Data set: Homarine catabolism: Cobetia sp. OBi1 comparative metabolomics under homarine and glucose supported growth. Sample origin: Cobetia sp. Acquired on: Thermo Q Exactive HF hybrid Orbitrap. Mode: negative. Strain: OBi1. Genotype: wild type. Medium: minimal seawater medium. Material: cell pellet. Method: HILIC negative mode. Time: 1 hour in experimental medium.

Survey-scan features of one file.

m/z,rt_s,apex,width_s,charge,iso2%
85.998,5,6.2e7,3,-,-
61.987,5,3.9e7,5,-,-
96.969,5,1.2e6,5,-,-
88.003,5,7.4e5,9,-,-
63.991,5,3.6e5,4,-,-
80.964,6,5.2e6,19,-,-
116.927,6,4.3e6,4,-,-
109.040,6,1.8e6,4,-,-
83.024,6,1.6e6,4,-,-
85.028,6,1.4e6,4,-,-
107.035,6,1.2e6,4,-,-
146.965,6,7.9e5,3,-,-
132.056,6,7.0e5,3,-,-
75.008,6,6.8e5,31,-,-
94.992,6,6.8e5,4,-,-
91.029,6,6.5e5,3,-,-
145.051,6,5.2e5,4,-,-
136.051,6,4.5e5,5,-,-
148.051,6,4.2e5,3,-,-
68.013,6,4.2e5,4,-,-
92.024,6,3.9e5,3,-,-
82.029,6,3.8e5,4,-,-
122.035,6,3.6e5,7,-,-
120.056,6,3.6e5,3,-,-
88.987,6,3.2e5,4,-,-
100.984,6,3.1e5,7,-,-
107.024,6,3.1e5,3,-,-
134.035,6,3.0e5,3,-,-
115.003,7,3.8e5,14,-,-
212.075,8,1.4e8,17,1,4
61.995,8,7.9e6,523,-,-
62.996,8,6.4e6,523,1,-
96.959,8,5.2e6,6,-,-
157.015,8,7.9e5,75,-,-
72.008,8,5.7e5,28,-,-
158.007,8,5.4e5,102,-,-
73.028,11,4.4e5,37,-,-
61.001,11,4.1e5,24,-,-
87.044,11,3.5e5,48,-,-
117.018,12,4.8e5,23,-,-
112.998,13,7.6e5,95,-,-
86.024,13,7.0e5,45,-,-
82.040,13,4.0e5,11,-,-
96.976,22,4.4e5,14,-,-
106.040,23,5.0e6,5,1,-
107.035,23,7.6e5,6,-,-
91.029,23,5.7e5,6,-,-
95.979,35,6.9e5,10,-,-
75.008,36,4.8e5,23,-,-
61.987,40,2.4e6,7,-,-
106.040,46,3.9e6,10,1,-
132.056,46,3.1e5,9,-,-
61.987,47,2.3e6,15,-,-
96.959,57,4.8e5,12,-,-
75.008,60,4.7e5,4,-,-
91.029,64,4.0e5,5,-,-
93.033,67,3.0e5,18,-,-
96.976,71,5.6e5,52,-,-
96.959,71,5.3e5,6,-,-
106.040,80,6.5e6,17,-,-
65.013,80,4.8e5,18,-,-
92.024,80,4.8e5,21,-,-
145.051,80,4.2e5,15,1,-
733.502,82,4.7e5,6,1,-
719.487,82,3.5e5,5,1,14
61.987,83,2.8e6,25,-,-
339.200,83,3.6e5,9,1,-
325.184,84,4.2e5,9,1,5
311.169,85,3.3e5,13,1,-
295.264,86,1.3e6,9,1,3
106.040,87,6.0e6,5,1,-
255.233,87,4.0e6,14,1,2
281.249,87,3.7e6,9,1,2
267.233,87,3.2e6,9,1,2
283.264,87,1.2e6,405,1,-
107.035,87,9.2e5,4,-,-
132.056,87,5.2e5,4,-,-
96.959,87,4.9e5,29,-,-
120.056,87,3.2e5,4,-,-
145.051,87,3.2e5,4,-,-
61.987,88,2.8e6,8,-,-
253.217,88,2.4e6,9,1,-
293.176,91,3.1e5,10,1,-
215.165,92,9.9e5,7,1,-
199.170,92,7.4e5,8,1,-
248.080,92,3.9e5,11,-,-
116.927,93,6.7e5,54,-,-
171.138,94,2.8e6,7,1,-
162.982,94,4.3e5,6,-,-
130.040,95,3.4e5,4,-,-
133.051,95,3.1e5,4,-,-
61.987,96,2.8e6,5,-,-
157.122,97,4.7e6,6,1,-
65.013,98,6.5e5,4,-,-
82.040,98,6.0e5,5,-,-
92.024,98,5.0e5,4,-,-
143.107,101,3.4e6,7,1,-
61.987,101,2.5e6,13,-,-
129.091,108,1.5e6,6,1,-
242.176,108,7.2e5,9,1,-
